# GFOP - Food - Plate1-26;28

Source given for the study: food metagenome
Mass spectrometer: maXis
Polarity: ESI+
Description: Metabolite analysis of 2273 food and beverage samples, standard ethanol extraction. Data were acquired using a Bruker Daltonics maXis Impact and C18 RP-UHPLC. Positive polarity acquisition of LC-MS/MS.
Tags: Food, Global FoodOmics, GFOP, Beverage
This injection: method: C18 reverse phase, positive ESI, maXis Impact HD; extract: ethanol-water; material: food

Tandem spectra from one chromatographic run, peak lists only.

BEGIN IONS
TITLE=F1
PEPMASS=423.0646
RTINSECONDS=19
185.0418 23
186.0478 2
203.0091 4
203.0523 86
204.0553 6
205.0648 3
244.0782 13
245.0639 51
246.0731 3
247.0522 2
365.1055 100
366.1087 18
367.1159 3
END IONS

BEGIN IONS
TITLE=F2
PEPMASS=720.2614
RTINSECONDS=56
146.0607 7
162.0557 5
188.0266 2
188.0712 100
189.0727 12
190.0483 6
205.0974 52
206.1000 6
222.0759 16
223.0801 7
538.1533 4
END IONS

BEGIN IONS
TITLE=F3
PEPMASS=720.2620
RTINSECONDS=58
132.0822 3
146.0592 5
159.0908 4
162.0542 5
188.0711 100
189.0759 11
190.0519 4
205.0972 54
206.1006 6
222.0746 21
223.0810 3
538.1522 4
539.1616 2
END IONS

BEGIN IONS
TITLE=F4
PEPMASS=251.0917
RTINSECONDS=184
115.0566 7
119.0478 44
135.0434 7
136.0495 14
147.0432 100
151.0393 7
157.0394 15
163.0361 10
164.0455 16
175.0385 96
179.0673 10
207.0655 68
208.0655 8
251.0917 93
END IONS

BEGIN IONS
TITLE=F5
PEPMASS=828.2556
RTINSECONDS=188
97.0284 15
151.0386 17
162.0547 35
163.0580 3
181.0504 5
190.0498 32
191.0533 3
222.0762 100
223.0789 14
247.0594 14
265.0683 6
283.0831 5
END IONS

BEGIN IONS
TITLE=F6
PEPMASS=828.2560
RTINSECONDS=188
97.0288 16
151.0382 18
162.0551 37
163.0588 4
181.0490 5
190.0497 38
191.0525 4
222.0761 100
223.0799 12
247.0600 19
265.0689 4
283.0818 5
END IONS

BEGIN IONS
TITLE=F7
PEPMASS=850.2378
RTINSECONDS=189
97.0295 2
151.0373 1
162.0503 2
190.0496 2
222.0747 5
223.0778 2
244.0608 2
688.1854 18
689.1901 7
690.1886 1
704.1266 1
704.1567 1
705.1477 1
850.2377 100
END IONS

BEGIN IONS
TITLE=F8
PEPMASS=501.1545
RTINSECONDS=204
119.0508 3
133.0430 81
134.0451 4
135.0390 5
147.0433 7
157.0412 3
175.0378 33
176.0389 6
207.0652 100
208.0682 26
295.0952 11
351.1119 9
369.1158 3
501.1556 21
END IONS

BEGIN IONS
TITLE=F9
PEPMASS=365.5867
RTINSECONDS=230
117.0340 22
145.0294 77
146.0332 10
149.0602 19
177.0546 100
219.0130 11
237.0303 17
246.0109 9
260.0265 12
278.0347 28
282.0244 9
296.0445 99
297.0503 13
314.0504 21
END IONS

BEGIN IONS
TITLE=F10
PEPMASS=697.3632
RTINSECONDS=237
177.0547 3
510.3337 3
697.3636 100
END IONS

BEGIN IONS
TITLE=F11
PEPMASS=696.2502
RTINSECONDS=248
97.0294 11
135.0798 27
162.0546 63
163.0779 21
181.0853 13
190.0501 53
203.0535 13
222.0767 100
223.0821 15
231.0993 13
259.0952 11
301.1165 19
319.1295 11
515.2987 12
END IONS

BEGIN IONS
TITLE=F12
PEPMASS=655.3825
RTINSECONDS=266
133.0855 5
147.0449 11
151.0426 5
151.0796 5
175.0404 3
179.0705 15
195.0652 100
196.0680 12
207.0663 36
208.0662 5
403.1413 7
597.1921 14
598.1971 5
655.3797 10
END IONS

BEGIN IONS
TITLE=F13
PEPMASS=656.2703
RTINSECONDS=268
147.0445 10
151.0383 9
175.0372 2
179.0695 14
195.0653 100
196.0684 12
207.0660 36
208.0687 4
403.1393 6
597.1960 10
598.2009 3
656.2722 15
END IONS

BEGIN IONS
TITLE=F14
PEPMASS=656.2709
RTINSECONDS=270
119.0503 2
147.0440 16
151.0391 8
175.0390 6
179.0708 17
195.0650 100
196.0689 14
207.0654 58
208.0697 8
403.1393 13
404.1434 3
597.1979 12
598.2011 5
656.2697 21
END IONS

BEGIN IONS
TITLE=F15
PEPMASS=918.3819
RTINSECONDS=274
136.0753 17
159.0920 8
205.0968 7
262.1185 13
286.1225 8
298.1218 21
343.1445 10
454.2092 7
484.2014 15
486.2186 6
530.2068 100
531.2102 32
532.2073 9
918.3818 9
END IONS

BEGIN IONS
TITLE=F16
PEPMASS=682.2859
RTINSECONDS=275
147.0438 9
175.0388 2
177.0543 4
179.0702 11
207.0649 29
208.0682 3
221.0807 100
222.0839 13
403.1395 5
623.2130 14
624.2149 5
682.2859 16
END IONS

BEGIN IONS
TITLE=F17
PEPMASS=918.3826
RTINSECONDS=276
136.0768 21
159.0923 8
205.0961 7
262.1155 13
286.1263 7
298.1229 20
343.1433 14
484.2047 19
485.2108 9
486.2091 7
530.2073 100
531.2100 26
532.2114 15
918.3695 7
END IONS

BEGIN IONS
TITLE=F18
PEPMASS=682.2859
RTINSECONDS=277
147.0437 9
175.0391 4
177.0539 4
179.0706 12
207.0649 27
208.0697 3
221.0807 100
222.0830 12
403.1374 4
623.2120 13
624.2164 5
682.2836 13
END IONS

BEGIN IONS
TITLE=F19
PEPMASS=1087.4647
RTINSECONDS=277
159.0920 100
296.1392 52
319.1419 28
324.1342 69
398.1826 54
539.2400 96
540.2449 36
567.2343 48
584.2615 27
699.2889 30
927.4153 30
955.4083 42
956.4127 25
1087.4634 26
END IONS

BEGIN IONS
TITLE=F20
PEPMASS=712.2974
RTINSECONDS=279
147.0435 6
175.0392 2
179.0697 8
207.0653 24
208.0683 2
251.0913 100
252.0947 14
403.1383 4
653.2224 4
712.2961 15
END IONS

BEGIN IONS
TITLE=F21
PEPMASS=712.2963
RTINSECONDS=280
147.0439 6
179.0705 5
207.0649 20
208.0693 3
251.0914 100
252.0943 13
403.1364 3
653.2241 4
712.2949 15
END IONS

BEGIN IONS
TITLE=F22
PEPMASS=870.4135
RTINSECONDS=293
120.0816 23
159.0914 21
205.0959 18
209.1290 16
238.1552 16
254.1521 23
262.1185 43
266.1507 40
311.1727 18
452.2290 47
454.2444 16
470.2390 16
498.2354 100
499.2384 21
END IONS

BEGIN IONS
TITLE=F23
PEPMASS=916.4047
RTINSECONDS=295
120.0814 23
159.0909 10
205.0976 15
276.1355 20
286.1212 45
312.1370 45
342.1448 14
357.1593 34
468.2259 10
473.1902 13
498.2196 14
500.2362 11
544.2231 100
545.2247 23
END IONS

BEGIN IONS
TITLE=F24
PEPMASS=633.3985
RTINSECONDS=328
135.1159 7
149.1335 11
189.1649 28
191.1795 100
192.1825 17
203.1789 84
204.1827 14
205.1937 17
217.1937 7
247.1711 7
249.1836 37
250.1888 9
439.3588 56
440.3617 18
END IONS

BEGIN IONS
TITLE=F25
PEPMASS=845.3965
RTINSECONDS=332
173.0426 25
331.0639 100
332.0677 11
333.0676 4
537.3170 23
538.3250 13
845.3956 62
END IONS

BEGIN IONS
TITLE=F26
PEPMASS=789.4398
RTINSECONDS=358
184.0713 2
786.9246 2
789.4401 100
END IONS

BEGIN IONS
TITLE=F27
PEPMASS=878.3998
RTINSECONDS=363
308.1263 100
309.1301 17
310.1319 2
326.1365 14
327.1396 3
593.2636 2
END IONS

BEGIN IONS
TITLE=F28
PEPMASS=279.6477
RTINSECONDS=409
104.1084 36
112.9894 16
125.0016 24
131.0015 16
136.9310 25
139.0300 20
149.0114 16
180.9551 15
184.0739 100
190.9599 15
198.9658 28
210.9691 16
216.9788 30
228.9786 17
END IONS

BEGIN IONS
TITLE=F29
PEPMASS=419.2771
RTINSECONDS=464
149.0219 11
419.2763 100
END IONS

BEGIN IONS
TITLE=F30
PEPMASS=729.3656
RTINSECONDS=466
127.0364 1
167.0307 2
167.0702 1
181.0850 1
304.1498 1
325.1258 12
326.1255 1
343.1355 12
344.1396 2
427.2307 6
428.2346 1
429.2376 1
557.2184 2
729.3666 100
END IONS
